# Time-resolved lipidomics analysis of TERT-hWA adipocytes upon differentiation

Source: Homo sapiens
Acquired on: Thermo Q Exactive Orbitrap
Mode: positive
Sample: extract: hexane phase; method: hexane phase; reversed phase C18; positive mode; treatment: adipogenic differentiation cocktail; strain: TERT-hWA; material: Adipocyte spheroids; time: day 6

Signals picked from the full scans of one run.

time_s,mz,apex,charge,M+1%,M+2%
81,306.228,1.7e4,-,-,-
81,424.767,1.7e4,-,-,-
84,334.223,1.2e5,-,-,-
84,362.254,6.7e4,-,-,-
84,364.306,4.4e4,-,-,-
84,388.270,3.8e4,-,-,-
84,348.753,3.1e4,-,-,-
84,352.285,2.4e4,-,-,-
86,370.202,1.7e5,1,22,-
86,325.144,1.4e5,-,-,-
86,302.154,4.1e4,-,-,-
86,287.201,3.6e4,-,-,-
86,292.791,3.1e4,-,-,-
86,342.170,2.7e4,-,-,-
86,348.140,2.3e4,-,-,-
86,430.698,2.3e4,-,-,-
86,294.170,2.2e4,-,-,-
86,464.670,2.1e4,-,-,-
86,402.358,1.9e4,-,-,-
86,256.093,1.9e4,-,-,-
86,309.284,1.6e4,-,-,-
89,388.212,2.5e5,-,-,-
89,350.269,1.9e5,-,-,-
89,266.212,1.2e5,-,-,-
89,364.285,1.1e5,-,-,-
89,308.223,1.0e5,-,-,-
89,360.181,8.6e4,-,-,-
89,386.291,6.5e4,-,-,-
89,336.254,4.5e4,-,-,-
89,285.964,2.7e4,-,-,-
89,304.300,2.6e4,-,-,-
89,352.784,2.6e4,-,-,-
89,265.144,2.0e4,-,-,-
89,285.206,2.0e4,-,-,-
89,453.342,1.8e4,-,-,-
89,251.880,1.6e4,-,-,-
89,395.815,1.5e4,-,-,-
89,318.243,1.4e4,-,-,-
92,354.228,1.6e5,-,-,-
92,337.201,1.6e5,-,-,-
92,390.205,1.2e5,-,-,-
92,290.285,6.8e4,-,-,-
92,366.265,5.8e4,-,-,-
92,293.211,3.4e4,-,-,-
92,398.254,2.7e4,-,-,-
92,327.217,2.1e4,-,-,-
92,274.808,2.0e4,-,-,-
92,366.807,1.9e4,-,-,-
92,270.862,1.9e4,-,-,-
92,342.829,1.7e4,-,-,-
94,378.322,8.2e4,-,-,-
94,265.217,5.5e4,-,-,-
94,313.238,4.2e4,-,-,-
94,340.285,3.8e4,-,-,-
94,310.275,3.5e4,-,-,-
94,307.191,2.5e4,-,-,-
94,326.823,2.4e4,-,-,-
97,368.317,4.2e4,-,-,-
97,294.243,3.7e4,-,-,-
97,330.171,3.7e4,-,-,-
97,268.865,2.9e4,-,-,-
97,354.301,2.8e4,-,-,-
97,428.302,2.3e4,-,-,-
97,305.247,1.7e4,-,-,-
100,335.126,2.0e5,-,-,-
100,551.396,4.6e4,2,71,-
100,290.233,4.0e4,-,-,-
100,373.070,1.8e4,-,-,-
102,507.370,1.3e5,2,56,-
102,529.383,7.3e4,2,65,-
102,314.306,4.5e4,-,-,-
105,269.211,9.4e4,-,-,-
105,426.307,3.3e4,-,-,-
105,404.820,2.8e4,-,-,-
105,374.766,2.3e4,-,-,-
105,315.273,1.8e4,-,-,-
105,432.725,1.8e4,-,-,-
105,285.243,1.6e4,-,-,-
108,463.344,2.6e5,2,55,-
108,485.357,2.0e5,2,51,-
108,330.219,1.3e5,-,-,-
108,492.317,1.1e5,-,-,-
108,368.293,9.4e4,-,-,-
108,278.894,8.6e4,-,-,-
108,464.286,8.5e4,-,-,-
108,340.261,7.0e4,-,-,-
108,908.652,6.6e4,1,43,-
108,289.216,4.6e4,-,-,-
108,746.527,3.7e4,-,-,-
108,324.202,3.7e4,-,-,-
108,406.785,3.3e4,-,-,-
108,430.317,3.0e4,-,-,-
108,536.166,2.8e4,-,-,-
108,334.275,2.4e4,-,-,-
108,272.150,1.7e4,-,-,-
110,317.115,1.7e5,-,-,-
110,864.626,1.1e5,1,48,-
110,265.144,8.8e4,-,-,-
110,352.249,8.7e4,-,-,-
110,310.202,7.5e4,-,-,-
110,273.862,5.8e4,-,-,-
110,338.233,5.0e4,-,-,-
110,336.852,3.6e4,-,-,-
110,491.375,3.5e4,-,-,-
110,302.269,2.9e4,-,-,-
110,532.385,2.8e4,-,-,-
110,311.221,2.7e4,-,-,-
110,328.820,2.5e4,-,-,-
110,382.837,2.3e4,-,-,-
110,267.232,2.3e4,-,-,-
110,352.837,2.2e4,-,-,-
110,543.342,2.2e4,-,-,-
110,257.211,2.1e4,-,-,-
110,565.354,2.1e4,-,-,-
110,275.124,2.1e4,-,-,-
110,344.793,1.9e4,-,-,-
110,482.725,1.9e4,-,-,-
110,412.781,1.8e4,-,-,-
110,368.265,1.7e4,-,-,-
110,334.764,1.6e4,-,-,-
113,444.309,2.1e5,-,-,-
113,820.600,2.1e5,1,44,-
113,281.173,9.8e4,-,-,-
113,276.217,6.8e4,-,-,-
113,702.500,6.6e4,-,-,-
113,339.253,4.2e4,-,-,-
113,488.359,3.1e4,-,-,-
113,354.264,2.7e4,-,-,-
113,299.258,1.7e4,-,-,-
116,273.185,1.1e5,-,-,-
116,614.448,1.1e5,1,41,-
116,658.475,8.0e4,1,35,-
116,336.196,7.5e4,-,-,-
116,318.243,6.9e4,-,-,-
116,397.304,5.9e4,2,44,-
116,410.783,2.0e4,-,-,-
116,299.351,1.5e4,-,-,-
116,449.295,1.5e4,-,-,-
118,386.291,1.5e5,-,-,-
118,396.333,2.5e4,-,-,-
118,264.853,1.6e4,-,-,-
121,570.422,1.5e5,1,31,-
121,277.216,4.8e4,-,-,-
121,352.306,4.3e4,-,-,-
121,275.237,4.2e4,-,-,-
121,338.306,4.2e4,-,-,-
121,372.311,3.7e4,-,-,-
121,280.891,3.2e4,-,-,-
121,810.558,2.6e4,-,-,-
121,629.370,2.4e4,-,-,-
121,354.822,2.4e4,-,-,-
123,526.396,2.1e5,1,30,-
123,444.332,4.5e4,-,-,-
123,400.307,4.5e4,-,-,-
123,766.532,4.3e4,-,-,-
123,331.225,3.8e4,-,-,-
123,672.526,2.3e4,-,-,-
123,338.254,2.1e4,-,-,-
123,338.269,2.1e4,-,-,-
123,457.278,1.4e4,-,-,-
126,322.295,8.4e4,-,-,-
126,722.506,7.7e4,1,38,-
126,291.196,7.0e4,-,-,-
126,309.284,2.1e4,-,-,-
126,275.201,1.8e4,-,-,-
126,510.401,1.8e4,-,-,-
126,394.259,1.7e4,-,-,-
126,257.190,1.7e4,-,-,-
129,678.480,1.7e5,1,34,-
129,390.285,1.6e5,-,-,-
129,434.170,1.4e5,1,31,19
129,264.254,1.1e5,-,-,-
129,389.112,7.8e4,1,33,-
129,362.254,7.0e4,-,-,-
129,466.375,5.7e4,-,-,-
129,367.210,5.0e4,-,-,-
129,364.811,4.5e4,-,-,-
129,284.838,3.3e4,-,-,-
129,406.139,2.8e4,-,-,-
129,560.380,2.3e4,-,-,-
129,374.327,1.6e4,-,-,-
131,368.280,1.7e5,1,24,-
131,261.243,1.5e5,1,17,-
131,374.270,1.4e5,-,-,-
131,340.249,1.3e5,-,-,-
131,329.211,1.1e5,-,-,-
131,374.290,9.2e4,-,-,-
131,267.160,6.1e4,-,-,-
131,293.175,4.1e4,-,-,-
131,283.191,3.5e4,-,-,-
131,388.270,3.1e4,-,-,-
131,411.094,2.9e4,-,-,-
131,297.083,2.7e4,-,-,-
131,542.427,2.5e4,-,-,-
131,286.834,2.4e4,-,-,-
131,271.227,2.2e4,-,-,-
131,283.149,2.1e4,-,-,-
134,376.270,1.6e5,-,-,-
134,348.238,1.4e5,-,-,-
134,422.348,1.2e5,1,30,-
